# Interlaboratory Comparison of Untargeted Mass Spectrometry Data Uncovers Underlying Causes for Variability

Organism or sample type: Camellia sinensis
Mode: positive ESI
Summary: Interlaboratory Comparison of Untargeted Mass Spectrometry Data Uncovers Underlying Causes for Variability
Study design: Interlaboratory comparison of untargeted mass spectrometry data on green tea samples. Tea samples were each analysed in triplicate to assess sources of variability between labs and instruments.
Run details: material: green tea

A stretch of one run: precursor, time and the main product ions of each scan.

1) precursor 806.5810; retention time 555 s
m/z (Th)  Relative
-------------------
184.0742  999
185.0780  74
690.4717  44
788.5442  54
790.5566  105
791.5613  57

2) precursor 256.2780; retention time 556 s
m/z (Th)  Relative
-------------------
66.0234   272
71.0871   231
88.0763   678
102.0893  999
111.0860  289
116.1098  278
136.9312  284

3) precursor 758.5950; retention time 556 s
m/z (Th)  Relative
-------------------
184.0741  999
185.0764  55

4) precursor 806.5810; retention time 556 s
m/z (Th)  Relative
-------------------
184.0742  999
185.0772  68
650.4388  57
790.5593  94
791.5587  44

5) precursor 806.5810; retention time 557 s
m/z (Th)  Relative
-------------------
184.0741  999
185.0764  56
579.3832  45
650.4370  68
790.5555  78
791.5610  46

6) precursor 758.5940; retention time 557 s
m/z (Th)  Relative
-------------------
184.0742  999
185.0768  51

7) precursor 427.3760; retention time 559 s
m/z (Th)  Relative
-------------------
55.0591   108
83.0861   149
95.0855   144
109.1027  125
167.1075  383
189.0147  178
301.1075  134
301.1417  763
302.1401  186
311.2774  127
311.2961  377
313.2740  113
315.1206  926
385.1809  999
386.1812  508
387.1855  169
393.3529  119
409.3464  744
410.3506  264
411.3287  138
411.3630  214
412.3685  104

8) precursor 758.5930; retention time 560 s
m/z (Th)  Relative
-------------------
184.0738  999
185.0771  55

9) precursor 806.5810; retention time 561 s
m/z (Th)  Relative
-------------------
184.0739  999
185.0795  54
579.3889  109
580.3884  92
788.5243  41
790.5597  75

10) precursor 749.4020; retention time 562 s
m/z (Th)  Relative
-------------------
511.1452  52
523.3611  999
524.3641  318
525.3676  59
579.2809  92
731.3621  76

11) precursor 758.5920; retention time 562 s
m/z (Th)  Relative
-------------------
184.0741  999
185.0767  55

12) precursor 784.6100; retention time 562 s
m/z (Th)  Relative
-------------------
184.0742  999
185.0758  54
768.5193  177
769.5237  66

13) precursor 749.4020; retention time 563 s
m/z (Th)  Relative
-------------------
511.1467  52
523.3613  999
524.3637  297
525.3688  54
579.2808  93
731.3638  98
732.3713  42

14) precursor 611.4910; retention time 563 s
m/z (Th)  Relative
-------------------
121.1014  91
133.1006  137
135.1174  96
147.1179  170
159.1177  165
161.1330  115
175.1483  93
241.1978  255
257.1923  146
259.2054  524
260.2131  117
261.2199  195
333.2425  592
334.2429  110
335.2583  999
336.2620  276
337.2727  169
519.4215  283
520.4180  131
537.4281  170
593.4550  867
594.4609  314

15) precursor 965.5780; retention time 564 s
m/z (Th)  Relative
-------------------
221.0805  263
281.0537  277
283.0487  198
313.2740  610
335.2563  202
355.0720  363
356.0729  336
429.0956  427
430.0869  274
431.0757  205
468.3797  263
503.1136  263
505.1042  275
603.4601  401
604.4378  283
604.4705  207
605.4847  595
624.4783  219
771.3453  999
772.3597  352
848.4882  201

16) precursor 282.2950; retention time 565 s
m/z (Th)  Relative
-------------------
69.0700   234
81.0701   224
83.0859   464
95.0853   273
97.0656   157
97.1021   566
100.0765  209
109.1018  262
111.0812  162
111.1176  293
114.0925  283
121.1014  234
125.0964  153
128.1077  222
135.1174  383
149.1327  321
163.1480  217
177.1643  187
247.2422  999
248.2450  183
265.2530  837
266.2565  176

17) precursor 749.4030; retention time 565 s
m/z (Th)  Relative
-------------------
511.1472  54
523.3612  999
524.3651  320
525.3665  65
579.2802  102
731.3646  100

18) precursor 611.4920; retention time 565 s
m/z (Th)  Relative
-------------------
95.0853   103
133.1016  126
147.1183  152
161.1329  197
173.1336  119
241.1939  263
257.1886  203
259.2054  822
260.2103  128
261.2221  226
333.2426  783
334.2493  170
335.2579  999
336.2587  277
337.2731  126
519.4179  360
537.4274  257
592.2687  133
593.2675  181
593.4554  781
594.4586  384
595.4612  127

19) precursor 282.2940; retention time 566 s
m/z (Th)  Relative
-------------------
69.0699   240
81.0705   255
83.0862   438
95.0862   297
97.1017   520
100.0768  182
109.1020  230
111.0817  181
111.1171  390
114.0923  324
121.1017  245
123.1178  171
125.0966  171
128.1077  236
135.1176  351
139.1129  165
149.1335  309
163.1488  242
177.1643  163
247.2431  999
248.2441  201
265.2530  730

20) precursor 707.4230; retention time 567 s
m/z (Th)  Relative
-------------------
171.1028  441
184.0732  999
453.1450  411

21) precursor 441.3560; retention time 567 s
m/z (Th)  Relative
-------------------
69.0706   101
83.0863   572
97.1020   107
175.1497  89
207.1746  155
273.1852  79
275.1653  408
285.1854  591
286.1875  142
287.1989  174
301.1806  999
302.1832  235
303.1939  186
315.2319  375
339.2314  86
341.0178  189
357.2422  96
405.3140  94
423.3266  270
424.3299  85

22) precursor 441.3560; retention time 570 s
m/z (Th)  Relative
-------------------
73.0467   108
83.0861   190
95.0868   83
97.1012   66
107.0845  60
111.0447  67
147.0664  83
153.0910  189
207.1731  235
209.1202  129
245.2265  67
285.1868  111
287.2003  67
301.1772  144
333.2799  120
341.0182  999
409.3444  149
423.3254  88
424.3258  64
425.3392  201
427.3575  238
429.0883  193

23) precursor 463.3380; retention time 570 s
m/z (Th)  Relative
-------------------
109.1038  97
119.0869  41
133.0874  51
155.1084  46
239.2348  43
385.1794  999
385.2899  57
425.2136  337
425.3277  158
426.2178  47
427.3602  65
445.3662  105
446.3721  50

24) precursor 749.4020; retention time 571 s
m/z (Th)  Relative
-------------------
511.1436  49
523.3615  999
524.3635  291
579.2831  111
731.3643  85

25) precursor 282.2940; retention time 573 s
m/z (Th)  Relative
-------------------
69.0709   234
81.0704   248
83.0858   504
95.0865   327
97.0653   181
97.1016   481
100.0767  199
109.1031  299
111.1183  361
114.0916  412
121.1013  311
123.1168  217
128.1080  270
135.1171  501
142.1226  177
149.1333  402
163.1491  264
177.1644  213
247.2423  955
248.2441  199
265.2527  999
266.2568  238

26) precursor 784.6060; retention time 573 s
m/z (Th)  Relative
-------------------
184.0744  999
185.0780  69

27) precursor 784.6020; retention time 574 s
m/z (Th)  Relative
-------------------
184.0741  999
185.0777  57

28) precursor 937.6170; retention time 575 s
m/z (Th)  Relative
-------------------
936.5834  6
937.4814  8
937.5853  999
937.6803  18

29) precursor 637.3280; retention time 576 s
m/z (Th)  Relative
-------------------
525.1805  122
581.2431  999
582.2461  348
583.2484  69

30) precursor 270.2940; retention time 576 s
m/z (Th)  Relative
-------------------
71.0847   127
158.1544  999
159.1589  108

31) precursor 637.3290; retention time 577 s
m/z (Th)  Relative
-------------------
525.1804  129
559.2380  48
581.2421  999
582.2454  368
583.2477  70
619.2538  187
620.2561  77

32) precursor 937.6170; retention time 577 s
m/z (Th)  Relative
-------------------
937.4894  10
937.5848  999
937.6776  24

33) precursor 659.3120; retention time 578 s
m/z (Th)  Relative
-------------------
89.0624   194
143.0696  572
184.0643  148
184.0746  412
305.1216  203
313.2789  145
314.2768  141
398.3608  191
423.1704  132
480.4023  224
491.3256  150
498.4160  929
499.4224  381
517.2242  737
577.2235  323
577.2518  999
607.3984  145

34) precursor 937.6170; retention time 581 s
m/z (Th)  Relative
-------------------
937.4880  9
937.5854  999
937.6796  28

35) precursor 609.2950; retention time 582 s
m/z (Th)  Relative
-------------------
531.2391  146
532.2413  64
549.2484  44
559.2338  84
591.2609  999
592.2632  411
593.2663  86

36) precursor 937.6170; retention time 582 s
m/z (Th)  Relative
-------------------
937.4942  9
937.5849  999
937.6800  26

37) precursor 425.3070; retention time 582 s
m/z (Th)  Relative
-------------------
301.1396  335
315.1174  318
341.0180  188
365.1946  310
385.1780  999
386.1837  229
407.3356  147
409.3498  131

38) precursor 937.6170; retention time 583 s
m/z (Th)  Relative
-------------------
937.4927  9
937.5849  999
937.6794  26

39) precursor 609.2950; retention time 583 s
m/z (Th)  Relative
-------------------
89.0597   41
133.0877  66
531.2383  174
532.2435  59
549.2451  48
559.2368  101
591.2590  999
592.2629  426
593.2634  88

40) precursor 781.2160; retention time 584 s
m/z (Th)  Relative
-------------------
184.0746  999
521.3893  57

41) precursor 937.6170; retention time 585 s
m/z (Th)  Relative
-------------------
937.4881  10
937.5855  999
937.6798  27

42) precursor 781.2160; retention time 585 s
m/z (Th)  Relative
-------------------
184.0741  999
521.3855  77

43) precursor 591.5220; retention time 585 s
m/z (Th)  Relative
-------------------
243.2108  99
261.2211  514
262.2241  115
313.2743  999
314.2769  205
317.2467  86
335.2588  754
336.2618  183
573.4874  420
574.4910  166

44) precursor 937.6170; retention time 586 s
m/z (Th)  Relative
-------------------
937.4905  11
937.5856  999
937.6777  27

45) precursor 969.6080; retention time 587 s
m/z (Th)  Relative
-------------------
968.5612  18
969.4819  11
969.5748  999
969.6681  27

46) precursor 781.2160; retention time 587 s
m/z (Th)  Relative
-------------------
184.0741  999
521.3853  47

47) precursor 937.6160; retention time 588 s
m/z (Th)  Relative
-------------------
937.4964  12
937.5853  999
937.6757  28

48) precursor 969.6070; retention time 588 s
m/z (Th)  Relative
-------------------
968.5591  26
969.5750  999
969.6656  31

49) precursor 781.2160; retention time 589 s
m/z (Th)  Relative
-------------------
184.0740  999

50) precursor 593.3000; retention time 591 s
m/z (Th)  Relative
-------------------
533.2545  999

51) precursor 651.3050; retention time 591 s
m/z (Th)  Relative
-------------------
593.2758  999

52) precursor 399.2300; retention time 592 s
m/z (Th)  Relative
-------------------
57.0700   231
156.1388  999
199.0730  596
243.0711  398
283.2648  373
299.1609  394
300.1448  254
311.2971  245
341.0191  362
357.1418  239

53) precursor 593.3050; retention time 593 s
m/z (Th)  Relative
-------------------
533.2545  999
534.2576  347

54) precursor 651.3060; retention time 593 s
m/z (Th)  Relative
-------------------
147.0655  194
184.0726  323
221.0828  161
341.0171  680
342.0143  170
343.0170  176
355.0709  357
356.0713  156
429.0907  999
430.0908  285
431.0895  242
481.3556  203
483.3687  457
591.2650  178
593.2737  266
609.2713  266
634.5843  171
635.2881  389

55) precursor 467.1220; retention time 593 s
m/z (Th)  Relative
-------------------
157.0855  273
385.1777  999

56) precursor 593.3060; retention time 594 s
m/z (Th)  Relative
-------------------
533.2548  999

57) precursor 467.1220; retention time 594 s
m/z (Th)  Relative
-------------------
157.0859  230
385.1786  999
386.1790  335
425.2101  190
425.3222  227

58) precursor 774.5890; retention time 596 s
m/z (Th)  Relative
-------------------
184.0741  828
185.0770  53
371.1017  60
756.5526  999
757.5561  481
758.5580  134

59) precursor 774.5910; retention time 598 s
m/z (Th)  Relative
-------------------
184.0743  758
185.0769  45
756.5532  999
757.5566  493
758.5583  121

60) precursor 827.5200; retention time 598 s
m/z (Th)  Relative
-------------------
184.0738  999
313.2789  160
587.4593  114
650.6053  304
668.6172  491
769.4697  149
778.5442  219

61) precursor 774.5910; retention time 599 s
m/z (Th)  Relative
-------------------
184.0742  814
185.0779  53
756.5543  999
757.5577  502
758.5616  125

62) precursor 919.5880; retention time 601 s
m/z (Th)  Relative
-------------------
591.2600  999
592.2634  370
593.2648  80
597.4883  51
598.4907  40
677.2972  230
678.2985  101
901.5475  94
902.5507  65

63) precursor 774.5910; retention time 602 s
m/z (Th)  Relative
-------------------
184.0741  839
185.0769  51
756.5530  999
757.5566  515
758.5591  133
